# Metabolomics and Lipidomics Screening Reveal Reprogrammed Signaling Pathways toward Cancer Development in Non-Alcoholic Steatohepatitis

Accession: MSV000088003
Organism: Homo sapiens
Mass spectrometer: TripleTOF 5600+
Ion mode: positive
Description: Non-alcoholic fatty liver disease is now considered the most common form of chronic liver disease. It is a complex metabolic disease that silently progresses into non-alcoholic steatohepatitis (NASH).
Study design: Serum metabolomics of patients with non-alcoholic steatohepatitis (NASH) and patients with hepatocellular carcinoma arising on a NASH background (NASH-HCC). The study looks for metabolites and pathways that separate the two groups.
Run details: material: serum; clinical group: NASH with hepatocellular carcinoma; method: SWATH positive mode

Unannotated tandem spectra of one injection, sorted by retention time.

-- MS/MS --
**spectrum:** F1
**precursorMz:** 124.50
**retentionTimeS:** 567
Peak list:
> Masse 55.0539, Int. 60
> Masse 57.0715, Int. 36
> Masse 58.0638, Int. 542
> Masse 59.0477, Int. 139
> Masse 59.0712, Int. 199
> Masse 61.0323, Int. 34
> Masse 65.0374, Int. 69
> Masse 70.0639, Int. 166
> Masse 71.0477, Int. 59
> Masse 72.0803, Int. 57
> Masse 73.0642, Int. 138
> Masse 77.0384, Int. 46
> Masse 80.0526, Int. 34
> Masse 81.0681, Int. 51
> Masse 84.0429, Int. 40
> Masse 91.0570, Int. 34
> Masse 93.0323, Int. 53
> Masse 104.1066, Int. 40
> Masse 105.0682, Int. 37
> Masse 107.0837, Int. 37
> Masse 108.0775, Int. 37
> Masse 114.0646, Int. 77
> Masse 114.0895, Int. 81
> Masse 117.0667, Int. 73
> Masse 118.0844, Int. 999
> Masse 119.0865, Int. 114
> Masse 121.0280, Int. 75
> Masse 122.0942, Int. 62

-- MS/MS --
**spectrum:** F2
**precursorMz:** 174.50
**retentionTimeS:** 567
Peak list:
> Masse 57.0335, Int. 122
> Masse 70.0649, Int. 246
> Masse 73.0636, Int. 162
> Masse 77.0363, Int. 174
> Masse 84.9579, Int. 135
> Masse 91.0531, Int. 133
> Masse 93.0580, Int. 199
> Masse 103.0397, Int. 196
> Masse 105.0319, Int. 180
> Masse 107.0479, Int. 192
> Masse 115.0528, Int. 123
> Masse 117.0579, Int. 131
> Masse 118.0836, Int. 159
> Masse 120.0785, Int. 188
> Masse 130.0729, Int. 150
> Masse 132.0775, Int. 156
> Masse 133.0628, Int. 177
> Masse 135.0401, Int. 258
> Masse 135.1042, Int. 208
> Masse 145.0641, Int. 133
> Masse 149.0210, Int. 262
> Masse 150.0245, Int. 171
> Masse 157.0902, Int. 214
> Masse 158.0946, Int. 126
> Masse 161.0963, Int. 164
> Masse 162.1109, Int. 999
> Masse 163.0387, Int. 198
> Masse 170.1013, Int. 154

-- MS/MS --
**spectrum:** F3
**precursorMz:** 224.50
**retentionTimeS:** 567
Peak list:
> Masse 59.0480, Int. 101
> Masse 73.0648, Int. 999
> Masse 77.0396, Int. 74
> Masse 91.0543, Int. 80
> Masse 93.0698, Int. 82
> Masse 119.0490, Int. 69
> Masse 129.0666, Int. 74
> Masse 131.1052, Int. 274
> Masse 133.1025, Int. 63
> Masse 141.0034, Int. 62
> Masse 145.1012, Int. 98
> Masse 146.0582, Int. 60
> Masse 149.0224, Int. 337
> Masse 155.0723, Int. 140
> Masse 159.0658, Int. 159
> Masse 161.0980, Int. 91
> Masse 163.0399, Int. 70
> Masse 165.0574, Int. 128
> Masse 173.0802, Int. 108
> Masse 177.0549, Int. 76
> Masse 177.1320, Int. 73
> Masse 188.0720, Int. 110
> Masse 205.1601, Int. 309
> Masse 207.1599, Int. 399
> Masse 217.1069, Int. 241
> Masse 219.1738, Int. 130
> Masse 220.1806, Int. 104
> Masse 222.1146, Int. 60

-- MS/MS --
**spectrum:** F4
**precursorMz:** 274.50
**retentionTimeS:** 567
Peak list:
> Masse 57.0704, Int. 26
> Masse 85.0301, Int. 24
> Masse 121.0299, Int. 39
> Masse 123.0247, Int. 104
> Masse 130.0528, Int. 42
> Masse 147.0746, Int. 35
> Masse 149.0238, Int. 999
> Masse 150.0271, Int. 138
> Masse 151.0304, Int. 28
> Masse 157.0927, Int. 23
> Masse 161.0968, Int. 27
> Masse 205.0877, Int. 78
> Masse 217.1111, Int. 30
> Masse 225.1092, Int. 36
> Masse 239.1560, Int. 38
> Masse 252.1544, Int. 24
> Masse 253.1494, Int. 37
> Masse 254.2440, Int. 22
> Masse 255.1208, Int. 28
> Masse 256.0890, Int. 624
> Masse 257.0922, Int. 147
> Masse 258.0997, Int. 27
> Masse 260.1632, Int. 30
> Masse 265.1622, Int. 23
> Masse 270.1321, Int. 29
> Masse 270.2803, Int. 34
> Masse 271.1708, Int. 56
> Masse 272.1383, Int. 22

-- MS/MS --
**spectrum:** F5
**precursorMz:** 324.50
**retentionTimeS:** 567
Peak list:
> Masse 112.8951, Int. 67
> Masse 133.0837, Int. 56
> Masse 147.1151, Int. 50
> Masse 199.1192, Int. 65
> Masse 200.1080, Int. 55
> Masse 205.0913, Int. 52
> Masse 213.1007, Int. 69
> Masse 227.1156, Int. 388
> Masse 228.1053, Int. 265
> Masse 241.1015, Int. 51
> Masse 255.1105, Int. 500
> Masse 256.1065, Int. 158
> Masse 271.1657, Int. 55
> Masse 273.1218, Int. 849
> Masse 274.1155, Int. 431
> Masse 275.1135, Int. 83
> Masse 287.1404, Int. 126
> Masse 288.1487, Int. 49
> Masse 301.1240, Int. 248
> Masse 302.1036, Int. 101
> Masse 302.1322, Int. 67
> Masse 307.0938, Int. 55
> Masse 309.1186, Int. 169
> Masse 313.1361, Int. 76
> Masse 315.1313, Int. 999
> Masse 316.1364, Int. 243
> Masse 317.1205, Int. 154
> Masse 321.1406, Int. 96

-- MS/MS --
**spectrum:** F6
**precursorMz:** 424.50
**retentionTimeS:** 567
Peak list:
> Masse 89.0575, Int. 567
> Masse 131.0712, Int. 268
> Masse 133.0856, Int. 923
> Masse 147.0635, Int. 282
> Masse 177.1142, Int. 371
> Masse 180.1035, Int. 256
> Masse 185.1145, Int. 260
> Masse 207.0320, Int. 246
> Masse 221.0879, Int. 291
> Masse 221.1419, Int. 353
> Masse 291.1224, Int. 282
> Masse 299.1432, Int. 999
> Masse 301.1426, Int. 339
> Masse 341.0155, Int. 248
> Masse 347.1603, Int. 443
> Masse 403.2157, Int. 259
> Masse 404.2383, Int. 332
> Masse 406.2559, Int. 290
> Masse 407.1967, Int. 447
> Masse 407.2463, Int. 270
> Masse 410.1907, Int. 323
> Masse 411.2164, Int. 409
> Masse 413.2564, Int. 333
> Masse 415.2550, Int. 547
> Masse 418.2870, Int. 274
> Masse 419.2393, Int. 370
> Masse 421.2247, Int. 360
> Masse 422.1432, Int. 273

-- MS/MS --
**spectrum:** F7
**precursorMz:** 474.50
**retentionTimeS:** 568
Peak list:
> Masse 89.0590, Int. 440
> Masse 133.0871, Int. 503
> Masse 147.0646, Int. 224
> Masse 175.1189, Int. 185
> Masse 221.0843, Int. 230
> Masse 283.1758, Int. 182
> Masse 303.0884, Int. 999
> Masse 304.0942, Int. 197
> Masse 341.0157, Int. 604
> Masse 342.0222, Int. 213
> Masse 369.1290, Int. 280
> Masse 429.0882, Int. 632
> Masse 437.2493, Int. 203
> Masse 445.1224, Int. 732
> Masse 446.1243, Int. 233
> Masse 447.1211, Int. 253
> Masse 453.2092, Int. 283
> Masse 456.2202, Int. 237
> Masse 459.1663, Int. 195
> Masse 459.2772, Int. 294
> Masse 461.1811, Int. 261
> Masse 462.1680, Int. 238
> Masse 463.2000, Int. 281
> Masse 463.2595, Int. 215
> Masse 464.1638, Int. 209
> Masse 465.2119, Int. 172
> Masse 465.2886, Int. 172
> Masse 467.3053, Int. 177

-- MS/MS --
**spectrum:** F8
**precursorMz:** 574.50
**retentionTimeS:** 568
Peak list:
> Masse 89.0585, Int. 80
> Masse 133.0851, Int. 143
> Masse 177.1129, Int. 102
> Masse 545.3191, Int. 218
> Masse 547.3337, Int. 119
> Masse 551.2363, Int. 117
> Masse 551.3071, Int. 82
> Masse 553.2040, Int. 95
> Masse 553.3178, Int. 494
> Masse 554.2515, Int. 79
> Masse 554.3284, Int. 195
> Masse 555.2678, Int. 99
> Masse 555.3314, Int. 77
> Masse 559.2869, Int. 135
> Masse 560.3208, Int. 100
> Masse 560.8320, Int. 77
> Masse 562.2314, Int. 102
> Masse 562.3499, Int. 178
> Masse 563.3401, Int. 83
> Masse 564.3622, Int. 149
> Masse 565.2330, Int. 75
> Masse 565.3615, Int. 80
> Masse 567.3077, Int. 288
> Masse 567.8359, Int. 88
> Masse 569.2953, Int. 999
> Masse 570.2949, Int. 230
> Masse 571.2836, Int. 104
> Masse 571.3345, Int. 74

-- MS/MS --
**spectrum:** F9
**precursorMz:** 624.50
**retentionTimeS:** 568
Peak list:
> Masse 120.0794, Int. 677
> Masse 133.0843, Int. 171
> Masse 166.0851, Int. 999
> Masse 167.0873, Int. 103
> Masse 177.1055, Int. 130
> Masse 240.1338, Int. 100
> Masse 313.1519, Int. 206
> Masse 355.0695, Int. 123
> Masse 382.1702, Int. 119
> Masse 497.1977, Int. 212
> Masse 537.2097, Int. 106
> Masse 597.8570, Int. 100
> Masse 606.3650, Int. 145
> Masse 610.1752, Int. 264
> Masse 611.2396, Int. 343
> Masse 611.3527, Int. 97
> Masse 612.1925, Int. 162
> Masse 613.3308, Int. 166
> Masse 619.7523, Int. 639
> Masse 619.8677, Int. 112
> Masse 620.2516, Int. 475
> Masse 620.3726, Int. 150
> Masse 620.7523, Int. 188

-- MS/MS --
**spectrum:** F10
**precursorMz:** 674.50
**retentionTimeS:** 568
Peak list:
> Masse 89.0582, Int. 299
> Masse 120.0787, Int. 385
> Masse 133.0844, Int. 586
> Masse 177.0868, Int. 792
> Masse 641.8778, Int. 371
> Masse 642.3817, Int. 527
> Masse 650.3923, Int. 613
> Masse 650.9003, Int. 362
> Masse 651.3981, Int. 353
> Masse 652.4050, Int. 303
> Masse 653.3405, Int. 229
> Masse 654.7540, Int. 228
> Masse 655.2570, Int. 297
> Masse 655.3688, Int. 331
> Masse 657.3687, Int. 435
> Masse 657.7045, Int. 268
> Masse 658.2197, Int. 289
> Masse 660.8597, Int. 308
> Masse 661.3651, Int. 332
> Masse 663.7529, Int. 247
> Masse 663.8917, Int. 627
> Masse 664.3911, Int. 437
> Masse 665.2371, Int. 237
> Masse 668.7043, Int. 235
> Masse 669.2194, Int. 231
> Masse 671.3246, Int. 639
> Masse 672.4034, Int. 999
> Masse 672.9000, Int. 765

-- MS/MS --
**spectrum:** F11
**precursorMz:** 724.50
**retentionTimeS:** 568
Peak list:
> Masse 120.0815, Int. 205
> Masse 177.0873, Int. 491
> Masse 324.1548, Int. 189
> Masse 654.7639, Int. 132
> Masse 655.2609, Int. 170
> Masse 698.7969, Int. 323
> Masse 699.2802, Int. 999
> Masse 699.7812, Int. 767
> Masse 700.2862, Int. 413
> Masse 700.7890, Int. 235
> Masse 701.2817, Int. 170
> Masse 701.3962, Int. 140
> Masse 708.3872, Int. 150
> Masse 710.2610, Int. 404
> Masse 710.7770, Int. 230
> Masse 712.3777, Int. 145
> Masse 713.3365, Int. 270
> Masse 714.3673, Int. 131
> Masse 715.3569, Int. 310
> Masse 716.4380, Int. 151
> Masse 716.9349, Int. 171
> Masse 717.3723, Int. 357
> Masse 718.2587, Int. 426
> Masse 718.3705, Int. 165
> Masse 718.7612, Int. 303
> Masse 719.2615, Int. 198
> Masse 721.2629, Int. 225
> Masse 721.7543, Int. 202

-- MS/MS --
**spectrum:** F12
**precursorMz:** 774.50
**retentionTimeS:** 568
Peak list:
> Masse 751.6674, Int. 441
> Masse 752.4653, Int. 589
> Masse 752.8378, Int. 679
> Masse 755.3096, Int. 441
> Masse 757.3593, Int. 957
> Masse 758.2332, Int. 562
> Masse 758.3524, Int. 593
> Masse 759.2297, Int. 681
> Masse 759.3813, Int. 593
> Masse 760.2338, Int. 464
> Masse 761.4000, Int. 999
> Masse 762.3927, Int. 436
> Masse 762.4659, Int. 445
> Masse 763.3809, Int. 395
> Masse 768.2640, Int. 486
> Masse 768.2993, Int. 416
> Masse 768.6913, Int. 415
> Masse 768.8671, Int. 427
> Masse 769.2563, Int. 655
> Masse 770.2233, Int. 516
> Masse 770.6967, Int. 427
> Masse 771.2631, Int. 507
> Masse 771.4777, Int. 409
> Masse 771.6776, Int. 627
> Masse 771.8816, Int. 538
> Masse 772.0840, Int. 456
> Masse 772.2458, Int. 417
> Masse 772.4674, Int. 648
